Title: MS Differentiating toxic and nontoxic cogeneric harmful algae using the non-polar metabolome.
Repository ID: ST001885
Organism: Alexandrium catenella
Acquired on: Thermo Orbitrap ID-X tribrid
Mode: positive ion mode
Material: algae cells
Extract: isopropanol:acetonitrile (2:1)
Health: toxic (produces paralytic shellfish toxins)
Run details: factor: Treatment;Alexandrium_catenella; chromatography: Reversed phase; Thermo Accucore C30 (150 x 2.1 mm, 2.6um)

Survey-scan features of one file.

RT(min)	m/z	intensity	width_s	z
5.20	1139.810	7.6e5	3	1
5.20	954.739	3.9e5	5	1
5.21	994.713	5.5e5	11	-
5.22	892.667	1.4e6	12	1
5.22	926.708	1.0e6	6	1
5.22	942.739	6.3e5	6	1
5.22	971.637	4.6e5	21	-
5.23	869.590	1.0e6	12	1
5.23	582.593	9.8e5	4	1
5.24	624.640	2.0e6	6	1
5.24	638.656	1.5e6	6	-
5.24	1134.854	5.1e5	6	1
5.25	537.535	2.7e6	5	1
5.25	944.718	6.0e5	6	-
5.26	966.682	9.6e5	24	-
5.26	629.454	5.5e5	4	1
5.27	1203.971	4.1e6	4	1
5.27	864.635	3.2e6	8	1
5.27	1010.708	1.6e6	4	1
5.27	794.591	1.6e6	5	1
5.27	1080.786	8.8e5	4	1
5.27	639.659	8.2e5	4	-
5.27	1519.155	7.2e5	4	1
5.27	1094.802	6.7e5	3	1
5.27	1038.739	6.1e5	4	1
5.27	313.274	5.4e5	4	1
5.27	986.708	4.7e5	6	-
5.27	681.468	4.0e5	4	1
5.27	950.687	3.9e5	10	-
5.28	591.498	2.3e6	4	1
5.28	636.556	1.6e6	4	1
5.28	1056.807	1.4e6	4	1
5.28	573.488	1.4e6	4	1
5.28	335.258	5.0e5	5	1
5.28	173.448	4.2e5	7	-
5.28	1199.016	4.0e5	3	1
5.28	968.688	3.8e5	7	-
5.28	1838.196	8.3e5	4	1
5.28	1012.662	5.9e5	2	1
5.28	933.519	4.3e5	6	-
5.29	720.590	2.0e6	5	1
5.29	1815.212	1.8e6	4	1
5.29	799.605	9.2e5	4	1
5.29	1500.029	6.2e5	4	1
5.29	1837.194	4.3e5	5	-
5.30	1522.011	1.7e6	4	1
5.30	967.685	7.8e5	18	-
5.30	894.529	6.5e5	4	1
5.31	908.530	4.1e6	5	-
5.31	931.519	3.7e6	5	1
5.31	1010.658	3.5e6	5	1
5.31	912.538	2.6e6	5	1
5.31	532.439	1.6e6	4	1
5.31	1088.833	1.3e6	5	1
5.31	1818.067	1.1e6	4	1
5.31	954.595	8.9e5	4	1
5.31	515.413	5.4e5	3	1
5.31	1545.087	4.6e5	4	1
5.31	982.627	3.8e5	6	1
5.32	634.541	3.0e6	4	1
5.32	560.471	9.8e5	4	1
5.32	848.640	5.8e5	10	-
5.32	1841.052	4.2e5	3	1
5.32	1548.026	4.0e5	3	1
5.33	639.496	4.7e5	4	1
5.34	1114.849	4.3e5	6	1
5.35	994.712	3.9e5	5	-
5.37	876.671	4.1e5	6	-
5.38	952.724	7.4e5	6	1
5.38	526.519	6.4e5	5	1
5.39	929.648	4.4e5	4	1
5.39	748.594	4.4e5	6	1
5.40	924.693	6.4e5	7	1
5.40	856.666	3.3e6	5	1
5.40	756.635	7.2e5	4	1
5.40	848.640	6.5e5	2	-
5.40	679.470	5.5e5	7	-
5.40	994.771	5.4e5	6	1
5.40	1021.732	4.9e5	9	-
5.41	924.525	3.0e6	4	-
5.41	947.514	1.8e6	5	1
5.41	1304.002	1.6e6	5	1
5.41	641.514	1.6e6	5	1
5.41	313.274	1.1e6	6	1
5.41	623.503	7.9e5	4	1
5.42	928.534	3.0e6	5	1
5.42	907.522	2.6e6	5	-
5.42	1026.653	2.6e6	4	1
5.42	1850.057	8.6e5	4	1
5.42	1566.039	7.4e5	4	1
5.42	970.590	5.5e5	4	1
5.42	1588.021	4.7e5	4	1
5.42	881.542	4.5e5	4	1
5.42	876.671	3.9e5	9	-
5.43	800.625	2.5e6	5	1
5.44	868.535	1.7e6	4	1
5.44	866.651	7.7e5	7	1
5.44	916.667	5.1e5	9	1
5.44	877.675	4.6e5	3	-
5.44	1592.055	4.6e5	3	1
